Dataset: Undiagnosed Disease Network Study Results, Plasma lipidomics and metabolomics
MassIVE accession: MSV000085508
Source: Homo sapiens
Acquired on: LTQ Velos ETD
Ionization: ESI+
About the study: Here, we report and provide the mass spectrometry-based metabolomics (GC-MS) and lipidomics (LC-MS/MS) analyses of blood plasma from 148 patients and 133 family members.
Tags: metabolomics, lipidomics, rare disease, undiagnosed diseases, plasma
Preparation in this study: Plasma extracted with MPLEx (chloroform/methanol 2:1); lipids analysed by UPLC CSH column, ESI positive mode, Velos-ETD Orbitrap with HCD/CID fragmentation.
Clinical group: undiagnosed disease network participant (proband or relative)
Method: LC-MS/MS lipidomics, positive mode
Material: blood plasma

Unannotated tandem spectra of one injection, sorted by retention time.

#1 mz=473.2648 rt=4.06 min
464.7852 45
458.8017 18
455.2109 100
432.8040 10
431.0267 15
427.2726 15
415.2564 50
413.0879 52
408.8203 29
399.2216 10
397.2909 31
391.1697 12
390.3676 25
385.2823 7
375.0381 17
371.1861 10
337.2356 13
327.1311 7
323.0419 10
310.2362 33
267.2003 13
208.0229 36

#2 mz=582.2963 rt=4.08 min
495.1913 100
439.1286 69
369.1831 16
313.1200 6
245.0947 2
195.0420 29
165.0318 2

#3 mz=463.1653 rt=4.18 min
463.1649 37
407.1023 100
351.0399 30
275.0085 25
177.0315 3
147.1172 3

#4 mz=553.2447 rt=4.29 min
526.7782 6
495.1910 100
472.3482 7
439.1308 43
393.6501 6
391.0811 5
369.1786 7
345.1022 5
291.1760 7
264.0349 6
199.8128 5
195.0428 17
174.9332 5
173.0426 5
118.8856 6
116.9714 6

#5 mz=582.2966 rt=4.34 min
495.1915 100
439.1288 66
383.0663 2
369.1830 15
313.1210 5
195.0421 30
165.0318 2

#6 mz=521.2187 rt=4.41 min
512.2026 4
504.2739 45
503.2697 94
502.4012 100
498.4340 4
490.3996 5
486.0986 8
485.2410 12
477.0221 7
461.0912 10
444.9700 8
436.6824 4
433.1298 9
414.0000 20
401.3159 7
371.1196 6
353.1333 10
347.3766 8
335.9402 7
292.1290 8
264.2099 22
260.0384 6

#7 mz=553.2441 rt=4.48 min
524.1848 7
495.1917 100
448.3871 7
439.1288 47
424.1289 6
359.6731 7
340.3665 6
281.0864 6
195.0418 21
161.1639 6
156.9325 5
148.1309 6

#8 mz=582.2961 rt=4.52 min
495.1916 100
439.1287 65
383.0667 2
369.1830 17
313.1205 6
195.0420 28
165.0314 2

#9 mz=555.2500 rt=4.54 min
538.3115 3
537.1786 3
497.1764 88
496.0885 100
495.1752 43
457.0534 3
239.8708 4
229.0014 3

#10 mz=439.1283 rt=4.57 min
421.1671 3
408.9638 2
382.9750 50
313.0583 100
283.0451 8
259.0699 3
245.1137 2
208.9819 2
194.9470 86
179.0293 3
165.0056 4

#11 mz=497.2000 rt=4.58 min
497.1969 77
441.1341 84
440.1319 100
439.1288 18
384.0692 6
371.1890 51
370.1863 68
369.1828 21
315.1261 19
314.1236 39
313.1198 19
284.1131 11
283.1098 7
209.0577 7
197.0464 18
196.0453 28
195.0420 65
182.0298 9
181.0262 28
179.0471 10
165.0311 6
127.0157 11

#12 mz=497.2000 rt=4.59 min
440.9905 37
440.0500 100
439.1021 24
371.0915 3
370.0965 11
194.9317 3
